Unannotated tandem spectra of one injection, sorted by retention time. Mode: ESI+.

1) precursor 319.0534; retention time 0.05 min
51.0297=5 57.0707=5 213.9847=9 216.1704=100 229.8075=6 231.9950=84 240.0082=6 250.0058=65 255.0111=44 273.0220=9

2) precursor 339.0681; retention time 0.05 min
84.9602=64 102.9707=13 120.9810=7 220.8994=13 220.9157=14 220.9270=7 220.9367=8 220.9464=7 270.0474=6 288.0570=28 298.0415=17 306.0682=9 315.8846=5 316.0525=100 334.0621=22

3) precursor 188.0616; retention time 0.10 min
55.9352=16 56.9356=6 57.0706=100 90.9482=7 105.9351=8 106.9359=4 119.9754=6 123.9456=17 124.9459=8 128.0093=7 128.9509=7 129.9546=4 135.9454=5 137.0145=29 137.9534=4 146.0198=18 146.9612=9 147.9618=6 153.9557=5 156.0404=6 159.9695=4 163.9404=15 164.9409=14 165.0458=59 174.0511=39 181.9508=12 182.9521=17

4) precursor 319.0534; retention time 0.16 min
54.0802=5 57.0706=8 140.1408=5 231.9947=100 250.0055=63 255.0109=35 273.0214=17 278.0254=5 301.7032=5

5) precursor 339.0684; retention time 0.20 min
77.0800=5 84.9602=67 102.9706=12 120.9811=7 220.1620=12 220.1754=27 270.0477=7 288.0581=26 298.0424=18 306.0685=8 316.0523=100 321.9735=4 330.1041=6 334.0623=26 336.6604=5

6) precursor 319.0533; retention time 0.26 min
57.0706=7 213.9850=6 231.9951=100 250.0057=84 255.0104=38 273.0215=21 273.1478=8 296.0721=7 300.9501=6 301.7017=9 305.1036=7

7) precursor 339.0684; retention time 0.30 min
84.9603=63 102.9705=13 120.9810=6 220.1613=28 288.0574=22 298.0415=20 306.0685=8 315.8850=9 316.0525=100 334.0630=16 339.0694=8

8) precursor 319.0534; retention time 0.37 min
62.0308=4 106.0440=4 189.0636=5 213.9836=7 219.1264=5 231.9949=100 250.0056=81 255.0109=48 273.0214=20

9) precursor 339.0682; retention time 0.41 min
84.9602=59 102.9707=16 120.9810=7 219.8926=27 288.0573=26 298.0414=21 306.0679=5 316.0522=100 334.0627=20 339.0684=6

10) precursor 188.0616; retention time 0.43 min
55.9352=14 56.9356=6 57.0706=100 90.9481=5 105.9352=11 119.9755=6 120.9756=6 123.9456=15 124.9461=8 128.0707=6 128.9510=6 135.9456=4 136.9533=4 137.0145=33 146.0197=24 146.9613=9 147.9625=6 153.9559=5 156.0407=6 163.9404=14 164.9423=11 164.9492=4 165.0458=65 174.0510=49 181.9511=10 182.9532=16

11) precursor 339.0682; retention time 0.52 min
84.9602=62 102.9707=10 120.9811=8 288.0572=30 293.7974=4 298.0412=17 306.0677=9 315.8864=5 316.0524=100 334.0635=23 339.0688=8

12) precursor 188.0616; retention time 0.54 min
55.9351=17 56.9355=5 57.0706=100 90.9481=9 105.9349=10 113.9639=5 119.9676=5 119.9754=7 120.9755=7 123.9455=17 124.9459=10 128.9507=10 129.9511=5 136.9532=5 137.0145=27 146.0197=21 146.9611=8 147.0071=7 147.0248=17 147.9610=5 156.0404=6 163.9402=21 164.9409=15 165.0456=68 170.0812=5 174.0509=45 181.9509=11 182.9522=17

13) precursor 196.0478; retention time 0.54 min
57.0706=42 72.9378=11 83.9303=5 90.9482=7 113.9639=100 119.9511=10 125.9644=9 126.9717=4 131.9509=5 131.9742=70 139.0694=10 140.9510=5 143.9749=4 144.9823=5 145.0004=5 149.9614=17 154.9898=5 167.9720=6 172.9774=27 173.0316=5 177.9670=4 190.9878=6

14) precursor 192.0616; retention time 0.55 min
100.0247=10 110.0090=13 128.0193=100 146.0297=21 151.0352=5

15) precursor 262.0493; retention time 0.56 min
216.0175=35 234.0279=31 239.0333=100 257.0439=36

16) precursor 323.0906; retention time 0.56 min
140.0165=6 216.0174=10 234.0281=10 244.0123=19 262.0229=22 272.0797=8 290.0903=25 300.0746=89 318.0853=100 323.0901=5

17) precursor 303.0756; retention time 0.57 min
216.0174=16 217.1476=12 234.0280=19 234.9197=4 239.0333=100 257.0439=40 262.0495=7 279.9178=5

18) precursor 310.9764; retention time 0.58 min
54.0053=5 54.9043=6 115.0376=6 125.0056=100 145.9182=6 150.9838=9 201.0432=5 217.2412=34 217.2549=49 259.8752=7 259.9659=8 261.9830=8 269.9511=16 279.7810=6 287.9624=29 301.6811=7 305.9174=6

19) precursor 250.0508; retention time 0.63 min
56.9362=3 71.9499=3 90.9772=4 130.8805=3 134.0949=3 135.0408=3 139.1661=3 178.0215=4 195.8733=3 250.0506=100

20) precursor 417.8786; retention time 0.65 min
90.9771=100 158.9641=9 215.8818=32 215.8950=29 226.9520=6 281.9043=19

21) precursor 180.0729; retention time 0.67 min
56.9655=100 57.0706=26 97.9918=50 105.0339=13 116.0022=53 116.9722=11 120.0810=16 134.0125=5 138.0308=5 139.9880=5 146.9612=4

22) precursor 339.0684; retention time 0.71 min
84.9603=52 102.9707=15 120.9810=7 220.9268=19 220.9424=7 220.9534=9 220.9634=8 270.0478=5 288.0578=24 298.0417=19 306.0677=10 315.8853=6 316.0526=100 334.0624=27 339.0682=5

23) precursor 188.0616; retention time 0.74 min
55.9351=15 56.9355=7 57.0706=100 90.9481=9 105.9352=10 113.9638=4 119.9755=6 120.9756=7 123.9455=16 124.9459=9 128.0708=6 128.9507=7 135.9454=7 137.0144=30 146.0196=17 146.9613=9 156.0403=10 163.9401=20 164.9411=15 165.0457=63 174.0510=50 181.9508=16 182.9520=21

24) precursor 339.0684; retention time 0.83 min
84.9602=76 102.9708=16 120.9811=9 217.2250=37 288.0574=24 298.0416=17 306.0678=12 316.0524=100 334.0624=21 339.0688=7

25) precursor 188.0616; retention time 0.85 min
55.9351=4 57.0706=100 123.9455=6 137.0144=30 146.0196=18 156.0406=5 163.9401=5 164.9408=4 165.0457=58 174.0510=41 181.9507=4 182.9519=4

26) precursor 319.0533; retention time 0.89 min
213.9846=8 220.0227=10 220.0362=7 231.9950=100 250.0055=79 255.0111=37 273.0219=18

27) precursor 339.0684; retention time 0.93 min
84.9602=60 102.9706=12 120.9809=6 217.2237=16 288.0574=22 298.0414=20 306.0684=9 315.8859=6 316.0524=100 334.0628=18 339.0683=7

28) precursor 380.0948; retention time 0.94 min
61.9163=7 74.0422=5 84.9603=43 120.0701=6 142.0496=6 188.9273=7 220.9240=31 220.9407=15 220.9523=19 220.9623=16 220.9719=9 225.2158=7 241.2421=7 251.1332=8 288.0574=11 298.0423=20 306.0688=6 316.0525=100 334.0633=26

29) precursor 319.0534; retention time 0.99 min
213.9848=8 220.1883=14 231.9950=100 250.0056=82 255.0109=40 273.0214=19

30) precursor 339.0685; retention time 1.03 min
84.9603=60 102.9707=12 120.9810=7 217.2296=21 288.0576=25 298.0417=20 306.0678=10 316.0525=100 334.0627=23 339.0691=8

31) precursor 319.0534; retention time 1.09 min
57.0707=6 213.9840=5 219.8044=15 219.8176=8 231.9950=100 250.0055=78 255.0109=50 273.0214=19 296.0712=10

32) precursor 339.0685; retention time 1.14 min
84.9603=62 102.9706=12 120.9810=7 219.0352=22 288.0574=26 298.0421=17 306.0681=10 315.8859=12 316.0526=100 334.0630=19 339.0678=4

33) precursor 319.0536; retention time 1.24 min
52.9789=4 84.1024=5 123.0519=5 216.1814=100 231.9950=93 250.0052=79 255.0109=35 273.0218=17 299.9904=5

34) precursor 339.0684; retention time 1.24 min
84.9603=74 102.9706=20 116.0987=4 120.9811=6 191.9527=4 219.1015=5 220.9297=22 220.9452=8 220.9570=12 220.9664=9 220.9765=5 270.0470=7 288.0580=29 290.8835=5 298.0419=19 306.0678=15 315.8839=7 316.0524=100 334.0627=31

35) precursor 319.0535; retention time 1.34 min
73.9571=5 213.9845=6 216.1740=35 216.1873=74 231.9951=100 240.0097=5 250.0055=79 255.0107=33 273.0215=13

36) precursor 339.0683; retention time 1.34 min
84.9603=68 102.9707=16 120.9804=5 288.0575=23 298.0418=20 301.6829=5 306.0680=10 316.0525=100 334.0627=18

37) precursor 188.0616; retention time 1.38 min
55.9351=16 56.9356=7 57.0706=100 90.9481=5 105.9353=7 106.9356=5 119.9754=5 123.9455=16 124.9460=9 128.0708=6 128.9511=8 135.9455=6 137.0145=26 146.0198=20 146.9615=9 147.9618=4 153.9559=5 156.0405=6 163.9402=17 164.9410=16 165.0457=67 170.0811=4 174.0510=52 181.9509=15 182.9530=18

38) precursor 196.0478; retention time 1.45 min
57.0706=50 72.9378=9 83.9302=5 90.9482=12 113.9639=100 119.9511=7 125.9644=9 126.9722=5 131.9509=5 131.9743=72 139.0694=7 140.9511=4 143.9746=6 144.9824=5 145.0007=9 149.9615=19 154.9666=4 154.9903=6 167.9719=7 172.9775=22 177.9671=5 190.9881=7

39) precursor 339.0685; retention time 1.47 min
84.9602=68 102.9706=14 120.9812=6 220.9107=5 220.9267=24 220.9424=9 220.9539=12 220.9642=10 226.8847=5 270.0463=5 288.0572=26 298.0424=24 306.0679=9 316.0525=100 334.0627=31 339.0688=5

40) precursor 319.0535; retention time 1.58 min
54.9991=6 195.8880=5 216.1759=13 216.1884=100 225.2233=6 231.9950=98 240.0086=7 244.8495=6 250.0056=92 255.0109=36 273.0219=12

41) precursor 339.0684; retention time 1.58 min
56.0833=4 84.9603=63 102.9708=13 111.0867=4 120.9811=10 288.0577=23 298.0428=11 306.0689=12 315.8856=7 316.0523=100 334.0623=20 339.0672=6

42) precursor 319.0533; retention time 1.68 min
213.9846=6 216.1859=62 231.9950=100 250.0056=74 255.0110=35 273.0215=18 301.6831=5

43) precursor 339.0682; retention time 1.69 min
84.9603=60 102.9708=16 120.9813=6 221.1419=21 288.0574=27 298.0419=15 306.0682=9 316.0526=100 334.0631=22 339.0689=6

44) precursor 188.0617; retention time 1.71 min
55.9352=10 56.9356=7 57.0706=100 90.9482=6 105.9351=8 106.9354=5 123.9456=14 124.9459=6 128.0707=6 128.9509=6 137.0144=22 146.0195=14 146.9616=9 153.9562=4 156.0403=5 163.9403=13 164.9418=9 164.9481=6 165.0458=53 174.0511=38 181.9507=12 182.9527=12 188.0625=4

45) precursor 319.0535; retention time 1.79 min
213.9844=6 221.1286=6 221.1416=19 231.9950=100 250.0056=87 255.0109=49 273.0216=20

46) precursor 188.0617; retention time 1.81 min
55.9352=13 56.9356=10 57.0706=100 84.0449=5 90.9482=5 105.9350=6 119.9676=4 119.9754=5 120.9755=5 123.9453=15 124.9460=7 125.9609=5 126.0553=4 128.0709=7 128.9509=8 137.0145=25 146.0198=15 146.9613=6 156.0404=5 163.9404=14 164.9406=13 165.0458=50 174.0510=43 181.9508=12 182.9534=15

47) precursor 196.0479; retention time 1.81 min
57.0706=33 72.9378=11 90.9481=8 113.9640=100 119.9509=5 125.9643=6 131.9510=6 131.9743=70 139.0695=6 149.9614=10 154.9904=8 167.9718=5 172.9776=16 177.9670=6

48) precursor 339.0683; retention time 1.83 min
84.9602=63 102.9706=14 120.9809=4 274.9801=5 284.9441=4 288.0566=27 298.0420=18 316.0524=100 334.0628=28 339.0676=11

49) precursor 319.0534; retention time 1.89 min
213.9845=7 221.1292=8 221.1427=17 231.9951=100 250.0055=78 255.0111=50 273.0216=21

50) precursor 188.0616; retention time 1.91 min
55.9351=15 56.9356=5 57.0706=100 84.0449=4 90.9481=9 105.9351=9 106.9356=5 119.9753=6 120.9756=8 123.9454=19 124.9458=9 126.0553=5 128.0708=5 128.9507=10 136.9529=6 137.0144=21 146.0198=18 146.9612=9 147.9634=4 153.9560=5 156.0407=5 163.9401=19 164.9411=17 165.0457=51 174.0511=34 181.9505=12 182.9531=18 188.0626=6

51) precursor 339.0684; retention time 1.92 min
84.9602=65 102.9707=9 120.9811=6 288.0569=26 298.0415=17 306.0681=12 315.8852=5 316.0524=100 334.0437=5 334.0627=24 339.0687=7

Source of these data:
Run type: blank
Method: laboratory 8
Data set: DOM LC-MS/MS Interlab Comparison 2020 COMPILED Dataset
